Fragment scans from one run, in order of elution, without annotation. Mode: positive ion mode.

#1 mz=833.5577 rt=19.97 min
# Ion m/z	int
551.3015	1
623.3229	1
833.5575	100

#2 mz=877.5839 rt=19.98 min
# Ion m/z	int
595.3286	1
819.5065	1
877.5831	100

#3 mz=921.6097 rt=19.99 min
# Ion m/z	int
639.3530	1
711.3738	1
921.6105	100

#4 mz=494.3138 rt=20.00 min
# Ion m/z	int
309.2794	2
494.3133	100

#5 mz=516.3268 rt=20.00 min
# Ion m/z	int
309.2782	3
310.2812	1
516.3257	100

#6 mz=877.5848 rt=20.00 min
# Ion m/z	int
90.9772	1
198.9737	1
595.3250	1
667.3505	1
819.5073	1
820.5112	1
877.5841	100

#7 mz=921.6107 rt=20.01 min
# Ion m/z	int
639.3557	1
711.3749	1
921.6095	100

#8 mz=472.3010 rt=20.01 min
# Ion m/z	int
200.9523	1
309.2791	3
472.2992	100

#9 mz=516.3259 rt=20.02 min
# Ion m/z	int
89.0598	1
133.0859	1
242.9239	1
309.2791	4
310.2830	1
516.3259	100

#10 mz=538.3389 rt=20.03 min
# Ion m/z	int
133.0860	1
265.9623	1
309.2785	3
310.2817	1
538.3386	100

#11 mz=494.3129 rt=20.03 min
# Ion m/z	int
309.2780	2
494.3122	100

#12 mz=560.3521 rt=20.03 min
# Ion m/z	int
309.2773	3
494.3147	1
560.3517	100

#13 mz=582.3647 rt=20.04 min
# Ion m/z	int
309.2785	4
310.2816	1
516.3265	2
516.8279	2
582.3646	100

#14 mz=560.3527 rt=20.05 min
# Ion m/z	int
309.2782	4
310.2827	1
560.3514	100

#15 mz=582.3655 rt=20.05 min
# Ion m/z	int
89.0593	1
309.2792	3
516.3260	2
582.3645	100

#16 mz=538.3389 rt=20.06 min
# Ion m/z	int
200.9525	1
226.9525	1
265.9619	2
309.2773	3
538.3386	100

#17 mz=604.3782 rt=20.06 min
# Ion m/z	int
69.0696	2
81.0697	2
95.0862	2
265.2517	3
265.9615	4
309.2792	2
538.3416	2
604.3786	100

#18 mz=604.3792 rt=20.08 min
# Ion m/z	int
81.0699	3
95.0861	3
226.9505	2
265.2513	3
265.9623	3
309.2793	3
604.3779	100

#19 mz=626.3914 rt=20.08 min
# Ion m/z	int
226.9506	6
560.3523	3
626.3910	100

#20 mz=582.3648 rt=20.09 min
# Ion m/z	int
242.9276	3
582.3658	100

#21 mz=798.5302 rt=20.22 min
# Ion m/z	int
195.0029	100
196.0061	3
603.5341	6
625.5154	5
798.5324	10

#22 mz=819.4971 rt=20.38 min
# Ion m/z	int
124.9371	11
198.9738	100

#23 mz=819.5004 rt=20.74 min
# Ion m/z	int
124.9380	5
198.9741	42
226.9512	5
819.5097	100

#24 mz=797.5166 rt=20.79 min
# Ion m/z	int
95.0854	3
195.0027	100
196.0058	4
603.5325	7
604.5378	3
625.5148	6
797.5280	21

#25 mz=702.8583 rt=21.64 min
# Ion m/z	int
90.9765	41
158.9644	8
226.9511	100
227.9545	5
294.9378	8
362.9260	19
430.9129	6

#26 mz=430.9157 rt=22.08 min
# Ion m/z	int
90.9766	66
158.9641	81
226.9514	100
227.9544	4
429.3188	22

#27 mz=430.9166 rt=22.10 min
# Ion m/z	int
90.9766	63
158.9641	86
226.9516	100
227.9548	4
429.3186	19

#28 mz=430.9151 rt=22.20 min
# Ion m/z	int
90.9766	66
158.9641	79
226.9514	100
227.9552	4
429.3189	20

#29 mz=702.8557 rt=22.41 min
# Ion m/z	int
90.9766	38
158.9639	9
226.9514	100
227.9539	4
294.9381	9
362.9268	25
430.9129	7

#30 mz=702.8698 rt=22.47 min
# Ion m/z	int
90.9767	44
158.9640	10
226.9518	100
227.9540	5
294.9393	12
362.9266	26
430.9139	11

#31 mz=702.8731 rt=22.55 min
# Ion m/z	int
90.9767	36
158.9638	9
226.9514	100
227.9539	4
294.9391	11
362.9268	22
430.9129	8

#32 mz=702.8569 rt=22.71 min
# Ion m/z	int
90.9766	37
158.9645	9
226.9515	100
227.9544	3
294.9386	8
362.9268	24
430.9126	8

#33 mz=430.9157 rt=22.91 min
# Ion m/z	int
90.9766	73
158.9641	81
226.9518	100
227.9549	4
429.3186	21

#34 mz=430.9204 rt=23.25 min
# Ion m/z	int
90.9766	70
158.9643	82
226.9517	100
227.9555	5
429.3194	16

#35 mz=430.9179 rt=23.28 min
# Ion m/z	int
90.9767	62
158.9641	76
226.9517	100
227.9552	3
429.3192	18

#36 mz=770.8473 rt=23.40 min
# Ion m/z	int
90.9767	61
158.9645	9
226.9511	100
227.9550	5
294.9385	13
362.9257	35
430.9150	21

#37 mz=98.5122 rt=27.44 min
# Ion m/z	int
55.9342	6
57.9346	11
68.9933	6
72.9369	44
74.9374	5
77.9985	43
78.9988	13
79.9961	6
81.9375	19
82.9964	17
83.9971	4
87.0039	100
88.0041	33
89.0023	9
90.9473	4
96.0093	17
97.0099	26

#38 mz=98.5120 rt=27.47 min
# Ion m/z	int
55.9342	8
57.9345	8
72.9370	41
77.9987	32
78.9992	5
79.9962	4
81.9373	20
82.9965	13
86.0064	4
87.0040	100
88.0041	19
89.0018	8
96.0095	18
97.0095	19

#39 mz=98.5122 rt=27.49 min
# Ion m/z	int
55.9342	6
57.9347	3
68.9931	5
72.9370	26
77.9987	37
78.9990	5
81.9374	14
82.9965	16
86.0061	5
87.0039	100
88.0041	13
89.0016	3
96.0094	23
97.0097	10

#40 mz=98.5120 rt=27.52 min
# Ion m/z	int
68.9934	3
72.9370	28
77.9987	32
78.9991	4
81.9373	13
82.9963	14
87.0039	100
88.0042	11
96.0095	16
97.0096	8

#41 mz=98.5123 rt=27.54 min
# Ion m/z	int
68.9935	7
72.9369	26
77.9987	40
78.9989	6
81.9374	10
82.9964	17
86.0063	5
87.0039	100
88.0045	11
96.0094	16
97.0096	7

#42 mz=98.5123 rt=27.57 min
# Ion m/z	int
55.9341	4
68.9932	4
72.9369	24
77.9987	42
78.9989	3
81.9373	10
82.9963	12
86.0063	4
87.0040	100
88.0044	9
96.0093	18
96.9999	3
97.0094	5

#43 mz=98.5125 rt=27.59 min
# Ion m/z	int
55.9343	4
68.9934	7
72.9369	25
77.9987	41
78.9985	4
81.9372	10
82.9965	17
86.0066	5
87.0040	100
88.0044	6
96.0095	19
96.9996	3
97.0100	5

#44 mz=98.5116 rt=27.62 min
# Ion m/z	int
55.9340	4
68.9933	9
72.9370	31
77.9986	47
81.9373	13
82.9965	18
86.0063	6
87.0039	100
88.0045	5
96.0096	18
97.0000	3
97.0091	6

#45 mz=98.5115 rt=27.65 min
# Ion m/z	int
55.9345	6
68.9938	4
70.9412	3
72.9371	41
77.9988	39
81.9374	21
82.9967	15
86.0064	5
87.0040	100
88.0051	5
90.9480	3
96.0094	20
97.0092	5

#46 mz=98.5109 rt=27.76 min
# Ion m/z	int
55.9343	9
68.9936	6
72.9369	43
77.9987	40
81.9373	20
82.9963	17
86.0065	6
87.0041	100
88.0042	5
90.9473	3
96.0094	19
97.0094	3

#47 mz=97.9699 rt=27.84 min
# Ion m/z	int
55.9343	8
68.9934	3
72.9370	31
77.9987	36
81.9372	15
82.9965	13
86.0063	8
87.0041	100
88.0044	3
90.9475	3
96.0096	20

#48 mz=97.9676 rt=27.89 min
# Ion m/z	int
55.9341	7
68.9933	5
72.9371	35
77.9989	38
81.9374	21
82.9964	13
87.0040	100
88.0043	6
96.0095	21

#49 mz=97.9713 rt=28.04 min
# Ion m/z	int
55.9343	8
72.9371	39
77.9989	36
81.9375	17
82.9965	19
86.0064	5
87.0040	100
88.0041	5
96.0096	25

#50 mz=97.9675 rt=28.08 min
# Ion m/z	int
55.9342	11
68.9932	5
72.9370	39
77.9986	33
81.9369	18
82.9964	12
86.0057	10
87.0039	100
88.0041	6
96.0095	22

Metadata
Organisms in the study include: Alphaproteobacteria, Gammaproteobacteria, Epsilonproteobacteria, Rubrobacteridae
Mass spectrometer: maXis
Method: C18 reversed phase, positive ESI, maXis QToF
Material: bacterial cells
Extract: acetone extract of biomass
Study: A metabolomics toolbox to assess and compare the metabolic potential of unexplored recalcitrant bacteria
